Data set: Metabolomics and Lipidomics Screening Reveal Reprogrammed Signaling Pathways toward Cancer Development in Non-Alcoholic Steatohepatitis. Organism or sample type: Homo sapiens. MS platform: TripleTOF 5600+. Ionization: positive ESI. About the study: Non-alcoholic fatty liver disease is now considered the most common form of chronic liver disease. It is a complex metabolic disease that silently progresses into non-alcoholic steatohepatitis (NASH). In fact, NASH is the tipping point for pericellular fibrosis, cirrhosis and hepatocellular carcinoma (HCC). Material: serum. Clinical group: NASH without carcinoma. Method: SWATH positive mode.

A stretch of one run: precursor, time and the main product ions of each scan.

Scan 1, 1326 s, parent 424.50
57.070  36
120.082  239
121.085  37
149.024  142
166.087  299
167.035  38
167.089  38
171.139  1000
172.142  123
185.082  24
270.279  39
403.306  104
404.317  190
405.321  75
411.325  25
413.356  34
420.328  130
421.337  56

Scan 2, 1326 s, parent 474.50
133.088  355
149.061  284
171.139  410
223.171  366
239.148  285
283.177  1000
341.019  512
395.351  350
419.354  274
420.358  216
429.088  335
445.124  329
447.349  310
463.372  234
464.366  292
465.359  426
469.322  510
470.328  226

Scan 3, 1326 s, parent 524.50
133.085  198
149.058  540
167.070  335
174.886  375
184.073  218
270.279  250
281.052  593
282.051  161
327.201  498
419.351  804
420.354  328
475.412  1000
476.416  320
503.107  249
508.580  188
517.348  466
519.140  361
522.596  348

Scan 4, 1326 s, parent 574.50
133.085  114
184.073  261
313.270  111
371.226  333
527.254  223
550.627  1000
551.500  118
551.627  452
552.403  654
553.402  354
561.372  585
562.327  131
562.381  203
563.267  140
563.363  200
569.430  762
570.436  387
571.443  203

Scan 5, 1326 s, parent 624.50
355.068  803
415.251  318
543.228  494
600.502  388
601.513  583
603.528  572
604.531  321
605.404  867
606.429  480
607.445  501
609.462  559
610.182  1000
611.182  661
611.359  272
612.181  433
615.461  450
616.376  316
617.159  339

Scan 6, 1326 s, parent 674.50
184.074  137
429.091  152
459.282  113
495.258  186
543.231  239
551.332  262
607.392  322
608.397  124
650.447  175
651.452  231
652.454  114
656.517  114
663.452  1000
664.456  474
665.437  288
670.540  104
671.415  130
672.525  559

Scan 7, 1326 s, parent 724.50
184.073  1000
185.076  123
682.448  98
683.457  41
683.568  54
684.462  36
701.404  57
703.572  898
704.578  422
705.585  244
706.556  148
707.504  58
716.550  117
717.568  74
718.564  62
719.575  56
720.568  45
721.539  71

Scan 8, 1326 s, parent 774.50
184.073  568
185.076  126
739.469  46
754.530  53
756.551  306
757.556  182
758.565  200
759.577  113
760.584  1000
761.586  506
762.586  153
763.587  50
767.543  144
768.558  190
769.564  147
770.567  100
771.551  77
772.576  95

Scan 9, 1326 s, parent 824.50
184.074  302
761.451  79
785.450  74
800.541  42
804.555  162
805.554  109
806.567  1000
807.574  625
808.579  251
809.573  91
810.598  292
811.604  204
812.612  126
813.617  48
818.511  64
820.524  475
821.532  218
822.530  171

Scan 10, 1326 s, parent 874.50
575.503  435
599.504  848
600.501  445
601.512  563
625.521  321
627.540  384
806.577  279
820.526  324
850.555  461
856.530  387
857.522  463
858.535  475
859.542  523
860.562  331
863.560  284
870.540  286
872.556  516
874.492  1000

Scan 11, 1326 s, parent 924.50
625.524  859
626.524  712
627.533  1000
628.540  388
798.541  199
844.527  347
845.521  217
901.518  505
902.523  481
903.520  372
907.534  356
908.547  230
909.551  360
910.546  258
911.463  390
912.457  213
921.513  202
924.509  738

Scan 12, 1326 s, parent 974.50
543.233  206
820.530  697
844.516  370
950.627  171
951.545  188
953.515  265
954.478  187
954.687  205
955.417  221
956.437  282
958.605  240
960.875  396
961.463  1000
962.473  395
963.470  880
964.479  388
965.477  232
968.569  354

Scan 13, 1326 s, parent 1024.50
544.228  347
741.541  574
820.517  1000
844.529  560
845.520  417
848.549  324
911.451  394
1001.591  531
1002.624  313
1005.693  313
1008.498  513
1009.564  650
1010.796  654
1011.339  297
1015.502  472
1018.790  355
1021.427  358
1022.759  576

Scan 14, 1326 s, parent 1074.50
798.526  221
799.547  260
844.528  457
937.478  253
1053.405  225
1053.633  225
1057.345  282
1060.545  341
1060.865  254
1062.782  241
1062.954  254
1063.375  226
1067.629  1000
1068.228  227
1068.404  283
1069.340  301
1069.640  215
1070.730  228

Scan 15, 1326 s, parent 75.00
50.014  37
51.024  40
53.001  111
53.037  53
54.000  49
58.029  26
58.068  24
59.048  1000
60.046  254
61.029  184
65.037  105
68.993  22
69.044  214
70.067  91
73.059  37

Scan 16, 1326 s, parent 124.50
58.065  686
59.050  699
59.073  156
60.047  268
65.038  591
70.066  174
72.081  388
73.065  268
77.038  250
93.058  199
106.066  197
107.069  170
108.081  242
109.008  264
114.094  185
118.086  1000
121.031  381
122.096  305

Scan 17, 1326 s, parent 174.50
57.071  66
93.064  68
102.092  148
121.030  81
121.094  58
130.065  51
131.073  64
135.104  80
149.025  249
150.026  67
152.147  59
157.085  52
158.098  92
158.155  1000
159.157  137
163.042  66
163.125  57
170.096  92

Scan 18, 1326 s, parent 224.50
57.070  127
93.070  131
135.118  115
141.001  140
145.101  159
149.024  1000
150.027  166
158.029  141
159.066  133
177.058  120
177.127  151
205.159  792
206.165  181
207.169  139
214.090  144
217.111  210
219.176  316
220.184  270

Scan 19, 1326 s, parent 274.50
57.069  95
69.069  20
71.084  72
121.027  32
121.100  25
149.022  1000
150.026  137
158.153  229
159.154  23
201.045  20
205.084  67
247.242  48
256.297  79
265.251  44
270.278  932
271.282  310
272.282  36

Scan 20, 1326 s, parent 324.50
57.070  111
71.085  89
81.069  66
95.085  84
121.102  68
185.117  109
239.236  280
240.238  77
241.181  101
257.248  107
270.282  105
297.278  82
309.245  61
312.363  244
313.274  1000
314.279  287
315.259  121
319.297  75

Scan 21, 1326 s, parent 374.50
118.086  192
149.022  422
247.240  203
265.250  424
319.300  302
336.326  308
337.315  388
339.287  478
340.356  310
353.263  1000
354.335  604
355.335  182
357.157  217
357.298  400
368.384  188
369.239  524
369.348  239
370.342  210

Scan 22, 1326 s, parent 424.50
57.070  36
120.081  189
121.083  26
149.023  114
166.086  286
167.034  28
167.089  33
171.138  1000
172.141  155
270.275  64
403.309  78
404.317  194
405.322  88
407.174  26
411.340  24
413.364  22
420.334  134
421.341  52

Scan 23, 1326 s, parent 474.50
133.085  383
149.059  195
171.139  194
177.113  265
239.150  352
283.176  1000
341.018  248
395.351  230
419.353  215
429.087  224
445.119  373
446.124  218
447.346  189
453.374  187
457.345  215
463.358  206
464.358  270
469.325  329

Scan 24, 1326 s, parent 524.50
147.066  192
149.060  600
167.070  335
174.887  350
184.074  223
270.280  244
281.052  640
327.203  432
415.032  206
419.353  943
420.354  312
475.416  1000
476.418  320
501.374  189
503.111  217
517.352  407
519.139  203
522.589  276

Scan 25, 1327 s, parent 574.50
184.072  255
371.225  315
527.253  143
550.629  1000
551.632  521
552.402  542
553.402  372
556.450  158
557.451  141
559.464  146
561.379  626
561.473  185
562.361  401
563.266  176
563.376  190
569.433  733
570.438  401
571.433  226

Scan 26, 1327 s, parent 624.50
355.073  709
356.071  282
415.254  274
543.234  432
600.507  264
601.508  694
603.528  579
604.544  278
605.410  854
606.427  396
607.442  467
609.452  468
610.186  1000
611.186  745
611.364  318
612.181  627
615.463  322
617.166  405

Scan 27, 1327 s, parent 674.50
184.074  143
429.088  120
459.283  130
495.269  194
543.233  145
551.324  286
552.333  114
607.393  300
608.391  116
650.439  132
651.447  219
663.454  1000
664.460  483
665.454  245
667.457  104
670.531  104
671.437  111
672.530  610

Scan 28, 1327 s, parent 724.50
184.072  987
185.076  109
682.453  89
683.463  41
684.464  42
701.396  74
702.560  45
703.573  1000
704.574  495
705.582  275
706.571  104
707.486  69
708.508  47
716.547  120
717.560  118
718.569  65
719.572  58
722.549  90

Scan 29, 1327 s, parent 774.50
184.072  627
185.076  86
739.458  52
754.533  52
756.550  305
757.559  169
758.570  205
759.574  102
760.584  1000
761.587  524
762.581  158
764.544  53
767.546  135
768.567  216
769.567  130
770.568  90
771.544  79
772.566  80

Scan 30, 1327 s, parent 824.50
184.073  284
761.449  74
785.449  80
804.550  159
805.553  109
806.566  1000
807.570  642
808.573  354
809.577  91
810.598  273
811.606  187
812.614  114
813.612  49
818.508  54
819.510  44
820.523  461
821.526  234
822.531  169

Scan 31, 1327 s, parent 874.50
575.504  806
576.507  416
599.505  1000
600.516  414
601.510  566
602.527  274
603.534  437
806.575  330
820.527  260
851.588  261
852.547  306
857.519  370
858.542  377
859.542  413
860.533  337
869.544  280
872.560  315
874.496  661

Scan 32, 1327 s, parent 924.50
625.525  650
626.531  340
627.536  626
901.518  981
902.512  854
903.490  337
904.516  331
905.508  325
907.530  616
908.538  346
909.540  539
911.451  472
912.472  361
913.458  357
919.467  398
920.475  357
921.493  487
924.508  1000

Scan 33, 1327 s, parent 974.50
741.520  367
820.531  633
822.541  289
844.523  521
845.545  360
850.563  328
951.562  393
954.424  336
957.630  508
960.615  324
961.462  1000
961.660  346
962.455  545
963.469  815
964.479  477
965.489  490
966.535  396
967.454  463

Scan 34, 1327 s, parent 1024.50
741.539  698
822.545  498
844.527  984
963.498  538
1003.451  627
1004.238  628
1006.702  575
1009.518  606
1011.557  521
1012.394  552
1013.399  553
1013.658  472
1014.290  470
1018.384  919
1019.597  576
1019.788  1000
1020.466  528
1022.453  739

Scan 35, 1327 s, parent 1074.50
741.538  461
768.536  399
782.527  313
820.520  646
822.528  462
844.528  656
1051.361  339
1053.825  314
1057.694  521
1058.688  551
1058.902  417
1066.524  421
1067.636  1000
1069.687  396
1069.793  366
1070.643  419
1071.628  524
1072.866  734

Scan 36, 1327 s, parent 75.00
51.023  73
53.002  129
53.039  88
55.055  49
56.053  22
58.030  30
58.863  34
59.050  1000
59.532  22
60.045  293
60.083  54
61.034  172
65.039  49
68.049  23
69.045  258
70.064  106
72.043  28
72.079  31

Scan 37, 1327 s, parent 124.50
58.030  157
58.067  376
59.050  747
65.040  603
72.082  231
73.066  332
77.039  199
80.049  218
91.055  160
106.067  136
107.070  208
108.082  254
109.010  179
110.065  134
114.091  174
118.086  1000
121.029  283
122.098  213

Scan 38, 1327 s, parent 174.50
57.070  69
73.064  70
93.061  75
102.090  177
130.066  77
135.106  64
145.070  51
149.024  245
152.058  50
152.144  53
158.099  70
158.155  1000
159.157  120
163.040  55
170.097  84
171.100  52
171.141  60
172.104  74

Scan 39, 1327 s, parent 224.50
57.071  141
81.069  130
119.085  121
129.071  113
135.118  150
149.025  1000
150.027  108
155.071  146
159.067  202
175.148  108
203.059  122
204.142  130
205.160  585
206.167  115
211.130  111
217.108  268
219.176  268
220.184  289

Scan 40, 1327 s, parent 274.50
57.070  88
71.085  53
121.028  36
149.024  1000
150.027  121
158.153  198
201.046  23
205.087  53
247.246  36
256.300  59
265.253  44
270.281  773
271.284  284
272.284  47

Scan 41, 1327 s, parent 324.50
57.070  112
71.086  91
95.085  110
121.100  91
185.117  127
239.236  313
240.242  83
241.179  131
257.249  82
270.279  148
297.278  153
301.143  77
309.243  84
312.360  277
313.274  1000
314.279  276
315.262  118
319.299  126

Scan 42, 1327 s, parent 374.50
118.085  272
149.023  758
265.253  541
319.300  529
336.326  589
337.314  458
338.338  285
339.290  681
340.357  440
353.267  1000
354.274  407
354.341  728
357.163  260
357.307  326
368.397  262
369.243  428
369.353  347
370.350  307

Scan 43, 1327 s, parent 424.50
57.070  39
120.081  242
121.083  34
149.023  132
149.060  30
166.086  328
167.036  27
167.089  44
171.138  1000
172.142  192
185.079  26
403.304  91
404.315  227
405.317  105
407.175  28
407.342  29
420.331  146
421.344  59

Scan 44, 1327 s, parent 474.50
133.085  387
149.057  217
171.138  204
239.147  502
283.175  1000
341.017  294
395.351  197
419.347  216
429.085  253
445.115  302
451.362  266
452.383  256
455.374  231
457.347  295
459.293  212
463.338  219
465.372  219
469.325  565

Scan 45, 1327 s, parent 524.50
133.086  218
147.068  229
149.059  634
167.069  328
174.887  465
184.074  256
270.280  224
281.051  804
327.201  622
419.351  900
420.354  257
475.417  1000
476.419  454
503.109  321
508.579  240
517.351  661
519.141  318
522.590  373

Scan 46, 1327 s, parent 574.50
133.085  138
184.075  242
313.276  150
371.231  275
527.263  166
550.627  1000
551.634  508
552.403  586
552.638  134
553.412  308
555.447  119
559.471  112
561.393  600
562.350  471
567.455  124
569.438  723
570.439  457
571.436  262

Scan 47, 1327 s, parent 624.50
355.073  599
356.071  223
415.260  283
543.235  357
591.466  211
601.520  560
603.539  495
605.403  545
606.417  457
607.450  374
609.451  295
610.186  1000
611.183  667
611.372  238
612.187  428
615.463  272
616.373  286
617.167  313

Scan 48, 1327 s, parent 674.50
184.073  139
429.085  134
459.276  134
495.264  167
543.228  159
551.330  168
607.387  354
650.443  151
651.438  161
656.527  111
658.516  103
663.451  1000
664.452  490
665.451  208
667.457  110
670.525  123
671.425  112
672.525  545

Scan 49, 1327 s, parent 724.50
184.073  968
185.075  104
666.475  37
682.451  95
682.549  37
683.578  38
701.412  92
702.412  39
703.578  1000
704.581  494
705.584  272
706.562  162
707.522  69
716.558  79
717.555  91
719.572  67
721.540  59
722.535  64

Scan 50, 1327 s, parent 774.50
184.072  658
185.076  100
739.467  87
754.525  71
756.554  302
757.554  186
758.565  203
759.571  135
760.581  1000
761.586  520
762.592  190
764.530  54
766.557  55
767.546  138
768.572  249
769.563  134
770.537  119
772.574  112

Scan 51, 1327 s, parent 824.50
184.073  256
185.076  41
761.458  71
785.451  65
804.550  143
805.559  86
806.567  1000
807.572  528
808.575  229
809.576  79
810.600  265
811.607  180
812.618  109
813.621  49
818.506  41
820.523  411
821.529  226
822.530  124

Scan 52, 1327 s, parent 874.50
575.502  537
599.503  1000
600.511  538
601.517  421
603.525  467
625.526  277
627.529  238
820.535  254
850.577  411
851.583  458
852.569  287
857.517  604
858.515  250
859.537  298
870.552  462
871.566  291
872.567  343
874.489  736

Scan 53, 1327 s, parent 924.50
625.521  1000
626.517  407
627.528  798
628.537  349
901.506  838
902.514  563
903.518  402
904.478  257
904.583  267
907.534  456
908.541  313
909.540  352
910.547  280
911.451  310
920.473  282
921.469  439
922.458  248
924.495  860

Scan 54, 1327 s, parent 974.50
543.237  201
798.534  173
820.533  444
821.520  197
822.531  169
844.524  372
845.525  264
953.573  296
954.579  213
956.524  197
961.462  784
962.476  474
963.469  1000
964.481  329
965.483  436
970.378  168
971.620  276
972.562  183

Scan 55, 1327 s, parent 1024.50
820.532  1000
844.523  799
845.553  481
846.545  642
961.476  710
1001.630  869
1003.508  584
1005.387  636
1006.452  439
1006.633  463
1009.463  637
1011.815  522
1014.802  639
1015.367  523
1019.457  524
1020.586  823
1021.952  466
1022.468  761

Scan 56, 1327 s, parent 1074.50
798.547  501
820.527  945
821.533  598
845.548  537
846.501  469
961.464  496
1054.393  445
1055.591  624
1058.633  862
1059.283  625
1061.588  418
1062.434  521
1065.451  627
1065.635  553
1067.636  1000
1068.302  554
1068.634  657
1070.768  527

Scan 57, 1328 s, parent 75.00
51.023  26
53.004  141
53.040  106
55.055  39
57.036  25
58.025  24
59.051  1000
60.045  396
60.082  40
61.031  227
65.040  56
69.045  240
70.066  58
72.046  28
72.081  42
73.065  25

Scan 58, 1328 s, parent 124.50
58.066  457
59.050  934
65.040  804
72.081  219
73.064  321
77.039  316
79.056  274
91.055  220
92.050  229
93.059  213
100.077  232
106.065  246
108.083  254
109.010  364
118.087  1000
121.030  397
122.029  204
122.096  425

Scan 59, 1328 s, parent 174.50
57.069  84
91.054  50
93.066  62
102.090  139
115.053  54
120.079  54
121.028  59
135.109  59
149.023  286
152.141  65
156.077  51
158.098  88
158.154  1000
159.156  116
161.099  54
162.097  54
170.097  59
172.108  69

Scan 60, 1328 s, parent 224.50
57.070  140
73.066  141
77.039  115
107.084  149
121.024  117
141.000  188
145.098  115
149.023  1000
175.148  121
177.055  118
203.143  123
205.158  740
206.164  178
207.164  122
214.088  153
217.107  144
219.176  270
220.182  271
